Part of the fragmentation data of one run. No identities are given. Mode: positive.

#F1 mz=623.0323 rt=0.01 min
125.9922 [6%] | 168.0036 [4%] | 287.9466 [7%] | 289.9444 [5%] | 290.9294 [7%] | 291.9386 [6%] | 331.9550 [11%] | 333.9461 [5%] | 351.9593 [8%] | 352.9425 [7%] | 393.9732 [23%] | 395.9611 [5%] | 413.9784 [11%] | 414.9816 [4%] | 415.9729 [10%] | 416.9643 [6%] | 455.9845 [18%] | 457.9852 [7%] | 475.9948 [24%] | 477.9884 [38%] | 540.0065 [100%] | 541.0101 [9%] | 558.0170 [37%] | 559.0197 [6%] | 602.0237 [5%] | 623.0312 [96%]

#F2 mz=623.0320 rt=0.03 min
125.9907 [7%] | 247.9297 [3%] | 248.9837 [4%] | 287.9468 [5%] | 289.9468 [4%] | 290.9301 [5%] | 291.9426 [8%] | 309.9496 [4%] | 331.9537 [8%] | 333.9473 [4%] | 351.9585 [8%] | 352.9454 [6%] | 353.9545 [5%] | 373.9643 [6%] | 393.9703 [14%] | 395.9641 [4%] | 413.9773 [14%] | 415.9728 [9%] | 416.9626 [3%] | 455.9845 [12%] | 457.9832 [5%] | 475.9922 [25%] | 477.9905 [31%] | 540.0065 [89%] | 541.0043 [14%] | 558.0168 [22%] | 559.0259 [4%] | 623.0326 [100%]

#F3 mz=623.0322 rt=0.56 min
125.9901 [4%] | 204.9735 [5%] | 267.9453 [5%] | 269.9378 [5%] | 287.9468 [5%] | 288.9353 [6%] | 289.9462 [6%] | 290.9263 [8%] | 291.9397 [4%] | 331.9538 [7%] | 333.9525 [5%] | 351.9594 [8%] | 352.9563 [5%] | 391.9743 [4%] | 393.9720 [18%] | 413.9750 [12%] | 415.9724 [10%] | 455.9870 [17%] | 457.9824 [5%] | 475.9932 [16%] | 477.9881 [35%] | 478.9810 [6%] | 540.0063 [74%] | 541.0077 [17%] | 542.0041 [5%] | 558.0169 [31%] | 560.0192 [4%] | 623.0323 [100%]

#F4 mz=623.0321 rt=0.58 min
125.9913 [6%] | 269.9360 [6%] | 288.9278 [5%] | 289.9463 [8%] | 291.9375 [6%] | 329.9549 [6%] | 331.9556 [7%] | 333.9478 [6%] | 351.9594 [9%] | 393.9692 [17%] | 413.9772 [11%] | 415.9726 [12%] | 455.9852 [22%] | 475.9919 [22%] | 477.9896 [36%] | 540.0065 [100%] | 541.0102 [10%] | 542.0003 [4%] | 558.0156 [25%] | 559.0269 [5%] | 623.0327 [94%]

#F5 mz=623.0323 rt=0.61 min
248.9822 [5%] | 269.9382 [5%] | 287.9506 [5%] | 289.9468 [6%] | 290.9311 [5%] | 291.9377 [5%] | 331.9511 [10%] | 333.9494 [5%] | 353.9560 [8%] | 354.9466 [5%] | 373.9648 [6%] | 393.9724 [24%] | 395.9654 [6%] | 411.9852 [5%] | 413.9786 [14%] | 415.9754 [16%] | 455.9883 [10%] | 457.9855 [9%] | 475.9941 [20%] | 477.9895 [34%] | 494.0007 [6%] | 540.0060 [100%] | 541.0084 [8%] | 542.0021 [5%] | 558.0153 [36%] | 559.0145 [6%] | 623.0322 [97%]

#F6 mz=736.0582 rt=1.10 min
115.0353 [27%] | 115.0859 [15%] | 117.0992 [17%] | 127.0576 [11%] | 131.0068 [12%] | 304.1902 [11%] | 377.0144 [14%] | 393.0251 [13%] | 402.9191 [12%] | 435.9372 [16%] | 438.8973 [15%] | 474.9269 [14%] | 517.9995 [10%] | 520.9081 [10%] | 524.9537 [9%] | 528.5032 [14%] | 535.2008 [11%] | 536.8530 [9%] | 542.7601 [9%] | 553.7538 [10%] | 588.8716 [13%] | 607.8152 [9%] | 623.8272 [11%] | 641.8189 [9%] | 644.0121 [100%] | 644.9996 [14%] | 658.8004 [10%] | 677.9742 [10%]

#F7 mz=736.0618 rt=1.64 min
115.0347 [11%] | 116.0389 [16%] | 149.0124 [13%] | 314.1583 [10%] | 350.0038 [11%] | 377.0219 [16%] | 404.8724 [9%] | 409.1676 [11%] | 416.1210 [9%] | 447.9175 [8%] | 463.8886 [11%] | 491.9235 [12%] | 503.7746 [13%] | 537.1384 [10%] | 562.0171 [8%] | 568.0274 [15%] | 573.9030 [11%] | 575.8810 [8%] | 610.9064 [10%] | 614.7053 [7%] | 622.0248 [10%] | 623.0081 [8%] | 628.9413 [9%] | 636.8678 [11%] | 644.0098 [100%] | 645.0086 [17%] | 646.0034 [7%] | 670.9787 [12%]

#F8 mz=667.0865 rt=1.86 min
125.9932 [12%] | 233.1889 [11%] | 252.9862 [17%] | 290.9818 [10%] | 389.7491 [8%] | 398.2322 [9%] | 413.2550 [10%] | 415.9669 [12%] | 428.8852 [7%] | 449.8084 [10%] | 472.8799 [13%] | 477.0605 [10%] | 477.9857 [7%] | 488.9871 [12%] | 495.2755 [10%] | 499.9715 [9%] | 500.7852 [9%] | 516.9276 [7%] | 520.2275 [8%] | 540.0061 [10%] | 543.2554 [8%] | 557.2252 [10%] | 561.7532 [7%] | 572.8511 [13%] | 615.0306 [13%] | 622.0326 [100%] | 623.0257 [12%] | 665.2651 [11%]

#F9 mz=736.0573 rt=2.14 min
115.0369 [18%] | 140.0658 [13%] | 189.0249 [11%] | 228.9826 [12%] | 269.9361 [7%] | 304.9393 [6%] | 372.1129 [11%] | 414.2698 [11%] | 458.4202 [10%] | 490.8130 [14%] | 536.8389 [8%] | 538.9827 [6%] | 548.9832 [6%] | 550.6798 [8%] | 556.2496 [8%] | 563.8328 [15%] | 575.7378 [8%] | 599.5997 [6%] | 622.0140 [26%] | 624.0255 [14%] | 644.0130 [100%] | 644.0908 [7%] | 645.0036 [20%] | 645.9294 [7%] | 646.0206 [10%] | 646.0659 [6%] | 647.2943 [6%] | 695.9955 [10%]

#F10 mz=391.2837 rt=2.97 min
95.0583 [11%] | 101.1114 [9%] | 109.0738 [8%] | 120.0794 [11%] | 123.0695 [11%] | 130.1095 [10%] | 131.0020 [9%] | 135.0025 [11%] | 143.1241 [9%] | 149.0237 [100%] | 150.0267 [16%] | 154.9425 [9%] | 155.0390 [8%] | 157.0578 [9%] | 171.1259 [14%] | 181.1073 [11%] | 191.1186 [10%] | 195.9831 [10%] | 219.0194 [10%] | 232.0882 [10%] | 244.0553 [8%] | 246.8707 [9%] | 253.1631 [9%] | 272.1253 [8%] | 283.1490 [8%] | 295.1537 [9%] | 319.0675 [10%] | 326.8982 [9%]

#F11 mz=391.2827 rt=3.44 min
84.0857 [15%] | 113.0878 [14%] | 121.0314 [12%] | 122.0263 [12%] | 129.1069 [15%] | 133.0876 [13%] | 136.0832 [14%] | 149.0238 [100%] | 151.0209 [12%] | 166.0670 [15%] | 167.0332 [13%] | 168.0995 [15%] | 183.1111 [12%] | 194.9408 [13%] | 198.0701 [16%] | 199.0421 [16%] | 207.9914 [16%] | 227.0792 [13%] | 230.0424 [13%] | 252.0635 [16%] | 258.1435 [12%] | 270.0665 [15%] | 279.1447 [13%] | 287.1388 [13%] | 313.1968 [12%] | 316.9758 [13%] | 331.1492 [13%] | 371.0204 [15%]

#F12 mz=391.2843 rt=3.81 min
63.9519 [8%] | 84.0785 [11%] | 85.0675 [12%] | 103.0536 [8%] | 120.0811 [19%] | 132.0601 [11%] | 134.0549 [11%] | 139.9999 [9%] | 143.0030 [12%] | 149.0235 [100%] | 149.1095 [11%] | 150.0289 [12%] | 160.0415 [8%] | 179.0135 [11%] | 184.0890 [14%] | 197.1036 [8%] | 207.1014 [12%] | 211.1167 [12%] | 222.1223 [9%] | 223.1219 [10%] | 242.1895 [9%] | 261.1097 [8%] | 272.1780 [12%] | 274.0340 [8%] | 300.1644 [14%] | 316.9621 [10%] | 317.0718 [10%] | 339.1630 [11%]

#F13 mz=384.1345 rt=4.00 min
74.0970 [17%] | 114.9621 [11%] | 125.0711 [12%] | 130.9992 [11%] | 135.0002 [15%] | 137.1031 [13%] | 146.0114 [10%] | 159.0897 [12%] | 170.0874 [10%] | 175.8466 [17%] | 176.1208 [10%] | 180.0696 [10%] | 181.0966 [15%] | 195.1408 [10%] | 196.0917 [21%] | 202.1052 [14%] | 211.0855 [77%] | 212.0882 [11%] | 223.0865 [100%] | 224.0894 [41%] | 254.9660 [17%] | 256.1513 [12%] | 277.0564 [10%] | 287.9411 [11%] | 310.3539 [15%] | 351.1053 [12%] | 364.1681 [10%] | 366.1185 [24%]

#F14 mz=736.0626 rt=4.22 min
115.0388 [9%] | 116.0453 [10%] | 167.0395 [8%] | 184.1672 [8%] | 189.0550 [7%] | 211.1571 [8%] | 270.1124 [7%] | 285.0477 [6%] | 334.1696 [11%] | 389.1880 [9%] | 415.2778 [7%] | 440.2599 [8%] | 448.8307 [7%] | 461.2420 [7%] | 474.0216 [7%] | 484.5005 [7%] | 585.0810 [6%] | 603.2314 [8%] | 617.3495 [8%] | 637.3192 [6%] | 641.4861 [8%] | 644.0118 [100%] | 644.1249 [8%] | 645.0100 [26%] | 645.9895 [8%] | 651.2855 [7%] | 656.0884 [10%] | 722.3353 [6%]

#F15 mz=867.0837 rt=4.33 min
134.0273 [8%] | 158.9644 [8%] | 225.0351 [10%] | 243.0219 [7%] | 243.0527 [15%] | 246.0633 [100%] | 247.0672 [11%] | 247.1019 [9%] | 258.1501 [8%] | 287.0952 [12%] | 338.1385 [9%] | 415.2049 [9%] | 474.2207 [9%] | 495.1736 [8%] | 498.2083 [8%] | 520.2637 [8%] | 544.1452 [9%] | 567.2457 [9%] | 582.3531 [10%] | 591.3243 [8%] | 618.7531 [8%] | 622.0308 [8%] | 633.5959 [8%] | 644.0082 [63%] | 645.0128 [12%] | 694.9207 [8%] | 733.9321 [8%] | 806.3777 [8%]

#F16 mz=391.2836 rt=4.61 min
72.8769 [11%] | 81.0675 [13%] | 82.0026 [13%] | 84.0804 [15%] | 101.0555 [13%] | 105.0428 [11%] | 120.0822 [11%] | 146.1004 [13%] | 149.0237 [100%] | 149.0440 [26%] | 150.0320 [13%] | 181.0032 [12%] | 184.9397 [14%] | 186.9048 [14%] | 201.1091 [11%] | 217.1292 [11%] | 223.0418 [13%] | 227.0347 [11%] | 228.9707 [11%] | 253.1160 [17%] | 265.9406 [16%] | 303.1198 [12%] | 307.1408 [11%] | 309.9446 [15%] | 331.9605 [13%] | 343.1247 [13%] | 343.1946 [13%] | 389.1765 [14%]

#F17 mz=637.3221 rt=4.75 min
85.0271 [19%] | 130.9999 [13%] | 173.0583 [12%] | 229.1570 [10%] | 230.1300 [13%] | 248.0528 [12%] | 284.1456 [13%] | 285.1047 [11%] | 286.1630 [13%] | 298.1187 [11%] | 301.1390 [21%] | 302.1617 [11%] | 318.9966 [11%] | 321.1660 [14%] | 359.2422 [10%] | 360.8679 [14%] | 373.9788 [12%] | 378.2696 [12%] | 409.0710 [13%] | 412.8185 [15%] | 413.2648 [100%] | 414.2707 [20%] | 416.7131 [10%] | 424.1393 [14%] | 425.0363 [10%] | 426.9976 [11%] | 441.1654 [13%] | 454.2375 [10%]

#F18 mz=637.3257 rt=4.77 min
155.1010 [9%] | 170.0979 [8%] | 208.0548 [8%] | 211.1197 [8%] | 221.1340 [10%] | 243.0783 [8%] | 247.0458 [9%] | 265.8044 [9%] | 301.1417 [32%] | 315.1880 [8%] | 341.2346 [8%] | 344.1048 [8%] | 360.1171 [8%] | 377.0916 [9%] | 412.2051 [8%] | 413.0208 [9%] | 413.2653 [100%] | 414.1729 [9%] | 414.2657 [30%] | 415.2722 [17%] | 417.6594 [8%] | 427.0307 [11%] | 431.0994 [8%] | 431.2901 [9%] | 452.9296 [8%] | 473.0919 [10%] | 535.2513 [8%] | 547.2847 [8%]

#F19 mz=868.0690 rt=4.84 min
176.1290 [6%] | 186.1691 [6%] | 187.8627 [7%] | 226.0773 [7%] | 233.2741 [8%] | 247.0472 [100%] | 247.0803 [9%] | 248.0490 [20%] | 248.0906 [6%] | 311.0236 [7%] | 311.9463 [6%] | 314.1902 [8%] | 357.1809 [7%] | 376.2160 [6%] | 377.2809 [7%] | 384.2201 [6%] | 413.2513 [9%] | 451.0154 [7%] | 473.2883 [7%] | 513.9630 [6%] | 521.0807 [8%] | 535.0422 [7%] | 627.0788 [7%] | 644.0131 [34%] | 645.0176 [9%] | 745.2802 [6%] | 755.0950 [8%] | 833.3169 [8%]

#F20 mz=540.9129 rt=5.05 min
90.0652 [8%] | 139.8964 [7%] | 153.0011 [40%] | 155.0019 [11%] | 181.0668 [10%] | 182.0722 [23%] | 200.9547 [20%] | 202.9534 [12%] | 209.0580 [9%] | 210.0672 [40%] | 211.0698 [15%] | 212.0795 [8%] | 299.1068 [9%] | 352.9489 [77%] | 353.9510 [16%] | 354.9463 [100%] | 355.9497 [25%] | 377.3461 [8%] | 379.0338 [88%] | 380.0370 [35%] | 381.0310 [97%] | 382.0338 [14%] | 442.9370 [14%] | 444.9247 [27%] | 446.9207 [8%] | 457.9487 [10%] | 538.9128 [35%] | 540.9128 [44%]

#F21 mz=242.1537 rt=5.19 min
83.0481 [5%] | 95.0854 [10%] | 129.0777 [11%] | 130.0642 [17%] | 137.1055 [10%] | 144.0961 [10%] | 159.0685 [10%] | 168.0778 [18%] | 169.0624 [10%] | 170.0589 [16%] | 172.0757 [22%] | 173.0819 [7%] | 174.1453 [11%] | 182.1012 [11%] | 182.8208 [7%] | 183.0709 [10%] | 183.8409 [5%] | 184.0771 [100%] | 185.0805 [34%] | 186.1013 [12%] | 198.0927 [13%] | 202.0403 [10%] | 205.0777 [11%] | 224.1444 [8%] | 242.1561 [25%]

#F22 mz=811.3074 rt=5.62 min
155.0118 [5%] | 204.8870 [5%] | 221.1457 [5%] | 225.0292 [5%] | 270.0438 [5%] | 318.3543 [4%] | 348.9038 [5%] | 362.0092 [5%] | 383.7522 [5%] | 409.1638 [13%] | 410.1631 [6%] | 420.1980 [4%] | 425.1355 [100%] | 425.2253 [6%] | 426.1380 [21%] | 426.4637 [5%] | 427.1277 [14%] | 427.1604 [5%] | 460.9561 [8%] | 518.9542 [5%] | 524.0930 [5%] | 539.0612 [8%] | 562.0688 [5%] | 646.0355 [7%] | 682.1208 [5%] | 722.9659 [6%] | 735.3007 [4%] | 753.3108 [5%]

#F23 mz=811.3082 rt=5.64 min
55.0699 [3%] | 119.1017 [3%] | 228.0600 [3%] | 239.1396 [4%] | 273.1659 [3%] | 276.9837 [3%] | 342.1457 [4%] | 344.1488 [3%] | 385.2763 [4%] | 385.3543 [4%] | 409.1562 [4%] | 423.1083 [3%] | 424.7987 [3%] | 424.9523 [3%] | 425.1364 [100%] | 425.2372 [3%] | 426.1400 [16%] | 427.1368 [19%] | 428.1291 [4%] | 439.1927 [3%] | 459.1270 [3%] | 537.0876 [3%] | 551.4964 [4%] | 650.1244 [3%] | 688.0417 [3%] | 719.0375 [3%] | 747.0170 [3%] | 809.4232 [5%]

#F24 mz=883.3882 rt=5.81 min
115.0368 [15%] | 133.0636 [9%] | 172.9826 [14%] | 203.2515 [10%] | 263.1212 [13%] | 311.2478 [12%] | 329.1811 [9%] | 330.8314 [12%] | 453.1888 [100%] | 453.3273 [10%] | 454.1917 [40%] | 454.5301 [10%] | 454.9794 [9%] | 455.1930 [11%] | 456.2014 [9%] | 470.2080 [9%] | 526.4942 [11%] | 526.8911 [11%] | 587.2278 [11%] | 627.6310 [10%] | 716.9977 [12%] | 718.8939 [9%] | 751.3592 [9%] | 770.9485 [9%] | 781.0710 [9%] | 830.3122 [9%] | 836.1305 [10%] | 840.7410 [9%]

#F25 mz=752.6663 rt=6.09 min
86.0992 [11%] | 160.0408 [9%] | 175.0925 [11%] | 227.1784 [9%] | 231.0794 [14%] | 248.1091 [9%] | 275.2331 [9%] | 323.3078 [14%] | 339.3167 [9%] | 341.3149 [26%] | 342.3190 [8%] | 365.0604 [8%] | 369.3113 [10%] | 387.2924 [10%] | 393.1945 [9%] | 437.1953 [100%] | 437.2953 [9%] | 438.1998 [44%] | 439.1137 [9%] | 439.2012 [14%] | 440.1933 [10%] | 474.1627 [25%] | 475.1564 [10%] | 513.0345 [9%] | 559.2565 [9%] | 569.2485 [9%] | 621.1191 [9%] | 622.0359 [12%]

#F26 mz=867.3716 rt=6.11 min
437.1926 [7%] | 452.9826 [2%] | 453.1679 [100%] | 454.1704 [24%] | 455.1690 [17%] | 456.1646 [2%] | 665.7112 [2%]

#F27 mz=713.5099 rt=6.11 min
71.8774 [4%] | 101.9487 [3%] | 116.0689 [4%] | 119.0859 [4%] | 146.0907 [4%] | 229.1180 [3%] | 260.8978 [3%] | 280.1489 [3%] | 282.2813 [22%] | 282.3204 [4%] | 295.1901 [3%] | 296.2003 [4%] | 297.2881 [6%] | 298.2908 [3%] | 299.3056 [100%] | 300.3082 [20%] | 301.0260 [3%] | 360.1735 [3%] | 399.0617 [3%] | 415.2070 [4%] | 437.1917 [29%] | 438.1966 [8%] | 453.1748 [3%] | 470.9927 [5%] | 495.1339 [4%] | 499.1717 [4%] | 600.9830 [3%] | 710.4443 [3%]

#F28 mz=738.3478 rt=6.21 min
137.0729 [5%] | 140.0680 [5%] | 149.0172 [4%] | 219.1510 [6%] | 247.0761 [20%] | 258.1436 [6%] | 277.9339 [5%] | 311.2538 [5%] | 323.3019 [14%] | 324.3074 [8%] | 332.1669 [11%] | 360.1617 [5%] | 404.1845 [5%] | 414.2332 [6%] | 423.2144 [6%] | 431.2140 [5%] | 436.0737 [5%] | 436.1526 [6%] | 437.1913 [100%] | 438.1996 [21%] | 452.2483 [6%] | 478.3051 [5%] | 489.0088 [4%] | 522.1923 [4%] | 644.0087 [7%] | 645.0023 [8%] | 665.2852 [5%] | 735.4513 [5%]

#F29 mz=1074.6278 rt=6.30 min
147.0437 [9%] | 156.1101 [7%] | 198.0619 [9%] | 275.0417 [7%] | 296.9836 [10%] | 311.2642 [14%] | 312.2541 [11%] | 327.1895 [10%] | 365.9647 [8%] | 391.2259 [7%] | 392.2252 [9%] | 414.2819 [7%] | 433.3964 [8%] | 434.2607 [14%] | 435.2667 [7%] | 451.9398 [7%] | 452.2782 [100%] | 452.3391 [8%] | 453.2800 [15%] | 453.3383 [10%] | 474.2553 [8%] | 496.2357 [7%] | 645.3516 [13%] | 667.3430 [8%] | 704.4061 [7%] | 726.5567 [8%] | 919.1046 [7%] | 1071.1987 [7%]

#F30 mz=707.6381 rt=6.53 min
104.1056 [5%] | 163.1420 [4%] | 183.0118 [5%] | 184.0720 [12%] | 185.0721 [4%] | 206.9152 [5%] | 211.0561 [4%] | 240.1090 [5%] | 247.0426 [4%] | 263.1147 [4%] | 299.7238 [4%] | 317.8793 [4%] | 319.2275 [5%] | 325.2739 [5%] | 335.1843 [4%] | 365.3129 [100%] | 366.3157 [32%] | 366.3833 [4%] | 367.3217 [9%] | 368.3169 [5%] | 375.0714 [4%] | 393.2378 [5%] | 455.1787 [4%] | 460.6959 [4%] | 461.2123 [4%] | 563.5032 [6%] | 578.2591 [5%] | 696.4152 [5%]

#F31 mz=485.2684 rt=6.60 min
97.1022 [5%] | 102.0912 [5%] | 120.9651 [9%] | 140.0672 [6%] | 154.0925 [5%] | 164.0104 [8%] | 195.0058 [5%] | 320.1159 [6%] | 324.7275 [6%] | 325.2734 [24%] | 339.2799 [5%] | 341.0691 [6%] | 354.1064 [5%] | 365.1476 [5%] | 365.2639 [7%] | 368.3300 [5%] | 371.1662 [5%] | 378.3352 [6%] | 387.8988 [7%] | 427.2225 [8%] | 445.1659 [7%] | 445.2336 [100%] | 446.2352 [24%] | 461.2025 [7%] | 462.2030 [6%] | 462.3996 [5%] | 463.2207 [6%] | 477.1645 [5%]

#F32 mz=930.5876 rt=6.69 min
115.9597 [4%] | 178.1023 [4%] | 216.0643 [7%] | 218.2728 [5%] | 239.2348 [4%] | 282.2763 [4%] | 283.3218 [4%] | 309.2064 [5%] | 313.2728 [55%] | 314.2781 [16%] | 337.2326 [4%] | 393.2385 [5%] | 394.2466 [5%] | 415.2172 [5%] | 432.0814 [4%] | 433.2330 [6%] | 436.2838 [25%] | 437.2863 [8%] | 438.2908 [5%] | 454.2926 [100%] | 455.2972 [38%] | 464.2224 [5%] | 466.2870 [8%] | 476.2725 [20%] | 477.2781 [11%] | 498.1284 [6%] | 521.2726 [7%] | 623.0524 [4%]

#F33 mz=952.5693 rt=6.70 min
98.1038 [9%] | 125.0932 [12%] | 135.1203 [9%] | 143.1111 [12%] | 155.0093 [11%] | 161.1151 [11%] | 171.1400 [12%] | 284.2427 [9%] | 300.1780 [9%] | 314.2392 [10%] | 330.2981 [10%] | 331.2482 [40%] | 332.2464 [9%] | 361.1927 [9%] | 379.0664 [10%] | 433.2280 [25%] | 436.2814 [12%] | 455.3035 [12%] | 470.0180 [11%] | 476.2757 [100%] | 477.2756 [33%] | 488.2883 [9%] | 496.3378 [31%] | 498.2569 [18%] | 499.2802 [23%] | 539.0703 [11%] | 558.3376 [9%] | 769.9603 [9%]

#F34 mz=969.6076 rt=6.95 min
245.1494 [7%] | 297.2883 [7%] | 310.2241 [7%] | 352.2570 [6%] | 359.2732 [9%] | 362.3228 [6%] | 381.2578 [12%] | 527.3011 [6%] | 544.3116 [6%] | 577.8378 [8%] | 584.2744 [6%] | 598.3633 [7%] | 603.2552 [7%] | 648.5990 [6%] | 671.5959 [8%] | 672.6266 [6%] | 672.9411 [6%] | 673.0339 [5%] | 673.3780 [100%] | 673.4718 [7%] | 674.3835 [39%] | 674.4810 [6%] | 675.3870 [30%] | 677.6988 [6%] | 689.3387 [13%] | 707.3260 [6%] | 708.3574 [6%] | 717.3214 [6%]

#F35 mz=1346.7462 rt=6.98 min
428.0495 [6%] | 468.3171 [6%] | 474.1858 [5%] | 490.3239 [5%] | 503.3771 [7%] | 550.4929 [6%] | 560.2931 [6%] | 605.2540 [8%] | 621.3762 [7%] | 655.0242 [7%] | 673.3750 [18%] | 673.9989 [9%] | 674.3772 [13%] | 674.4583 [7%] | 675.4911 [8%] | 689.3231 [7%] | 689.3716 [6%] | 690.3845 [8%] | 693.3177 [7%] | 694.1869 [6%] | 695.3574 [100%] | 695.4396 [14%] | 696.3610 [64%] | 697.4589 [7%] | 699.2922 [8%] | 699.3606 [6%] | 703.5724 [6%] | 813.2843 [6%]

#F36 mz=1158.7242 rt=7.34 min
124.0218 [4%] | 277.6954 [4%] | 294.0857 [6%] | 337.0136 [5%] | 338.3432 [5%] | 341.3008 [24%] | 342.3036 [9%] | 372.9453 [4%] | 401.7146 [5%] | 418.8339 [4%] | 422.2704 [4%] | 464.0553 [5%] | 464.3123 [15%] | 465.3207 [9%] | 466.2976 [5%] | 482.3246 [100%] | 482.3870 [7%] | 483.3289 [22%] | 483.4343 [4%] | 484.3313 [6%] | 555.2700 [4%] | 559.5219 [4%] | 609.5458 [4%] | 615.1486 [4%] | 650.3929 [5%] | 699.3958 [7%] | 892.1974 [4%] | 916.3405 [5%]

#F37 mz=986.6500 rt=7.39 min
124.0173 [3%] | 153.1586 [3%] | 189.1451 [3%] | 216.0616 [3%] | 299.1853 [3%] | 319.2232 [4%] | 326.2552 [3%] | 341.3038 [27%] | 342.3050 [12%] | 343.3134 [4%] | 359.2775 [3%] | 377.1799 [3%] | 382.1649 [3%] | 421.2645 [8%] | 439.2342 [3%] | 464.3130 [24%] | 465.3116 [6%] | 466.3166 [3%] | 482.3248 [100%] | 482.3980 [3%] | 482.4548 [4%] | 483.3259 [25%] | 484.3216 [4%] | 485.2994 [3%] | 551.2721 [3%] | 563.3134 [3%] | 660.9903 [3%] | 686.4416 [3%]

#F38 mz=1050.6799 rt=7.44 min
104.1049 [15%] | 299.0596 [8%] | 320.9912 [5%] | 379.1655 [10%] | 380.1700 [6%] | 456.9739 [7%] | 487.2833 [8%] | 527.3194 [8%] | 543.2853 [33%] | 543.3858 [6%] | 544.2890 [9%] | 545.2984 [7%] | 546.3536 [88%] | 547.3540 [33%] | 548.3667 [18%] | 549.2980 [100%] | 550.3070 [15%] | 550.3661 [5%] | 561.2933 [15%] | 561.3616 [6%] | 562.2990 [7%] | 683.3149 [6%] | 757.5172 [5%] | 781.5535 [6%] | 872.7046 [5%] | 901.4717 [7%] | 1047.6141 [10%] | 1048.5950 [6%]

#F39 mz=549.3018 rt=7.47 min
91.0565 [9%] | 104.1046 [12%] | 104.9924 [19%] | 115.0390 [8%] | 120.9135 [8%] | 133.0831 [8%] | 189.0933 [8%] | 194.0872 [8%] | 207.1411 [10%] | 233.1124 [28%] | 234.1152 [8%] | 249.1373 [10%] | 250.1675 [10%] | 252.0607 [10%] | 293.2274 [9%] | 296.1553 [9%] | 302.7357 [9%] | 307.1685 [9%] | 357.2332 [10%] | 371.1511 [8%] | 379.1706 [100%] | 380.1740 [24%] | 381.1862 [9%] | 408.2112 [9%] | 422.2053 [10%] | 447.0050 [10%] | 487.2743 [21%] | 547.0381 [8%]

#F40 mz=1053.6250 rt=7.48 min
107.9701 [7%] | 116.9874 [11%] | 246.9833 [10%] | 318.0459 [8%] | 345.2451 [11%] | 379.1729 [12%] | 395.2903 [8%] | 447.2993 [8%] | 456.2268 [9%] | 462.3913 [8%] | 487.2782 [18%] | 509.2998 [8%] | 512.4854 [8%] | 524.3662 [9%] | 527.3150 [13%] | 543.2756 [14%] | 546.3527 [40%] | 547.3591 [21%] | 549.1696 [10%] | 549.3030 [100%] | 549.5423 [9%] | 550.3046 [26%] | 551.3199 [14%] | 552.3138 [8%] | 564.3050 [9%] | 583.2699 [9%] | 668.4889 [10%] | 762.5213 [10%]

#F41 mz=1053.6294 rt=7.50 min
104.1055 [10%] | 269.1723 [6%] | 299.2626 [11%] | 325.6846 [8%] | 379.1718 [10%] | 385.2528 [8%] | 390.3064 [9%] | 409.1754 [9%] | 455.2208 [7%] | 459.7489 [6%] | 474.1600 [8%] | 487.2767 [8%] | 508.2817 [6%] | 527.3116 [11%] | 529.3182 [6%] | 546.3522 [29%] | 547.3504 [24%] | 549.3010 [100%] | 549.3699 [10%] | 550.3049 [31%] | 551.3124 [13%] | 661.2460 [6%] | 666.4856 [8%] | 686.4470 [6%] | 727.2909 [7%] | 754.5333 [6%] | 880.2556 [6%] | 986.3287 [6%]

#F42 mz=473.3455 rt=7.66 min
99.1086 [14%] | 117.0927 [12%] | 129.1048 [14%] | 174.0561 [12%] | 181.1101 [11%] | 197.0365 [8%] | 201.1174 [14%] | 239.0996 [12%] | 253.1980 [6%] | 275.0781 [9%] | 290.9308 [7%] | 301.2502 [10%] | 324.1583 [15%] | 327.1608 [10%] | 327.8299 [7%] | 343.1024 [14%] | 357.2594 [9%] | 386.2993 [12%] | 429.2845 [8%] | 456.2012 [8%] | 466.3064 [7%] | 471.8170 [7%] | 473.3439 [100%]

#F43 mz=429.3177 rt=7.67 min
117.8619 [13%] | 135.0788 [11%] | 145.0833 [12%] | 148.9760 [9%] | 155.9935 [9%] | 157.0355 [10%] | 159.0597 [14%] | 171.0298 [14%] | 172.9877 [10%] | 189.0441 [12%] | 199.1405 [12%] | 200.1516 [10%] | 228.0991 [11%] | 236.9620 [12%] | 266.8975 [10%] | 276.9374 [10%] | 294.2120 [9%] | 303.2027 [9%] | 310.0529 [13%] | 318.0636 [9%] | 321.2017 [9%] | 333.2255 [9%] | 357.2283 [20%] | 371.1756 [15%] | 395.2586 [9%] | 411.3054 [10%] | 413.2792 [11%] | 429.3184 [100%]

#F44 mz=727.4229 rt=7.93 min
141.0932 [12%] | 164.9852 [15%] | 177.1193 [14%] | 181.1606 [16%] | 184.0740 [21%] | 199.2019 [12%] | 203.1264 [13%] | 239.1655 [22%] | 256.2338 [12%] | 264.2699 [14%] | 275.0381 [13%] | 315.1033 [27%] | 327.1927 [12%] | 374.2590 [12%] | 377.2689 [15%] | 379.2788 [13%] | 426.2762 [13%] | 435.3099 [31%] | 531.2703 [22%] | 542.5045 [16%] | 543.5043 [12%] | 581.3665 [19%] | 582.3553 [12%] | 589.5113 [22%] | 666.3104 [14%] | 666.4811 [14%] | 686.4283 [16%] | 727.4211 [100%]

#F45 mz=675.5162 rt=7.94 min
86.1064 [12%] | 115.0814 [9%] | 118.0863 [8%] | 140.0185 [10%] | 151.1577 [9%] | 159.0720 [13%] | 184.0741 [12%] | 211.1280 [11%] | 247.2485 [10%] | 276.1238 [9%] | 298.1457 [8%] | 321.2421 [100%] | 322.2443 [22%] | 323.1851 [9%] | 336.2218 [11%] | 337.2118 [10%] | 343.1939 [9%] | 345.1042 [8%] | 377.2651 [38%] | 394.2312 [8%] | 398.3665 [11%] | 489.3469 [10%] | 490.3543 [10%] | 535.5172 [9%] | 539.4667 [10%] | 578.5020 [9%] | 584.3881 [9%] | 589.3144 [8%]

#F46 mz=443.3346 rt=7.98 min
79.0504 [10%] | 109.1049 [9%] | 121.0993 [7%] | 138.0895 [9%] | 162.9921 [9%] | 169.1165 [10%] | 171.0193 [9%] | 184.0781 [8%] | 185.0692 [8%] | 186.0901 [12%] | 198.9328 [7%] | 226.8996 [10%] | 229.1569 [7%] | 235.1142 [9%] | 285.9174 [9%] | 295.1912 [9%] | 336.8238 [8%] | 358.2706 [9%] | 364.3160 [7%] | 366.3602 [7%] | 368.3261 [6%] | 376.2308 [7%] | 385.1864 [7%] | 395.3453 [8%] | 425.3764 [7%] | 441.2404 [10%] | 441.3991 [7%] | 443.3335 [100%]

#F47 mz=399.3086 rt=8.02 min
83.0843 [14%] | 95.0815 [11%] | 118.0798 [11%] | 131.1159 [11%] | 149.1342 [11%] | 153.1340 [11%] | 158.9919 [12%] | 172.9510 [12%] | 204.1790 [15%] | 217.0995 [11%] | 234.9801 [7%] | 239.0595 [9%] | 245.9189 [7%] | 251.8963 [9%] | 279.1513 [11%] | 298.2729 [7%] | 319.2485 [7%] | 353.3622 [12%] | 371.7675 [8%] | 373.9669 [11%] | 377.3149 [5%] | 396.3221 [7%] | 399.3074 [100%]

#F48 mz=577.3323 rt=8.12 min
100.9176 [8%] | 104.9894 [12%] | 105.0752 [9%] | 109.0987 [9%] | 153.1562 [8%] | 233.1139 [20%] | 233.1402 [8%] | 243.1379 [8%] | 249.1026 [8%] | 261.1417 [14%] | 280.0023 [9%] | 294.1402 [8%] | 305.9675 [8%] | 316.1024 [9%] | 344.1044 [9%] | 379.0663 [9%] | 379.1701 [100%] | 380.1736 [23%] | 380.2399 [10%] | 407.2015 [62%] | 408.2095 [31%] | 420.3282 [10%] | 440.4140 [8%] | 448.2244 [10%] | 531.3718 [7%] | 544.5856 [8%] | 575.4875 [9%] | 577.3362 [17%]

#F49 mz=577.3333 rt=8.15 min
104.9946 [12%] | 111.0844 [7%] | 115.0816 [8%] | 120.0777 [6%] | 122.1052 [6%] | 123.1158 [7%] | 134.0825 [6%] | 149.0245 [7%] | 173.0217 [6%] | 199.1221 [6%] | 215.0980 [6%] | 233.1251 [5%] | 247.8962 [8%] | 261.1433 [6%] | 267.1898 [6%] | 313.1723 [6%] | 377.7207 [7%] | 377.7748 [7%] | 379.1695 [100%] | 380.1697 [24%] | 381.1800 [5%] | 407.2011 [31%] | 407.3038 [6%] | 408.2039 [26%] | 409.2071 [6%] | 411.3940 [5%] | 439.4225 [10%] | 577.3310 [8%]

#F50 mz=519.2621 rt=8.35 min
89.0645 [7%] | 153.1268 [6%] | 153.1760 [9%] | 190.1198 [8%] | 203.0277 [7%] | 214.0412 [8%] | 227.0766 [7%] | 234.9926 [8%] | 258.9461 [9%] | 264.2640 [9%] | 266.0951 [8%] | 292.1461 [9%] | 316.2547 [7%] | 333.3128 [10%] | 360.3350 [8%] | 386.3386 [8%] | 397.3720 [13%] | 412.0316 [7%] | 443.2098 [8%] | 445.2502 [9%] | 459.3531 [8%] | 482.3723 [9%] | 493.3532 [9%] | 502.4951 [8%] | 516.3630 [7%] | 516.3991 [8%] | 517.3436 [9%] | 519.2645 [100%]

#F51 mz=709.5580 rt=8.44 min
49.9321 [5%] | 135.0047 [4%] | 153.1291 [5%] | 184.0725 [27%] | 184.1050 [5%] | 185.0746 [5%] | 186.0804 [4%] | 187.0811 [5%] | 202.0231 [4%] | 219.1929 [5%] | 333.9840 [7%] | 341.3994 [6%] | 352.9737 [7%] | 353.0082 [6%] | 353.2657 [100%] | 354.2696 [43%] | 355.2293 [5%] | 355.2680 [7%] | 360.1429 [6%] | 377.3167 [5%] | 378.2951 [5%] | 379.2809 [87%] | 380.2878 [20%] | 381.2924 [6%] | 382.2930 [7%] | 579.4540 [4%] | 664.4699 [5%] | 707.5059 [5%]

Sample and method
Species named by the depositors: Homo sapiens
Acquired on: maXis
Preparation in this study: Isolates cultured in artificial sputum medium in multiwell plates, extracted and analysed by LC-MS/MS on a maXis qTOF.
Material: culture
Medium: artificial sputum medium
Project: CF Strains ASM Media
Keywords: Cystic Fibrosis, isolates, pathogen
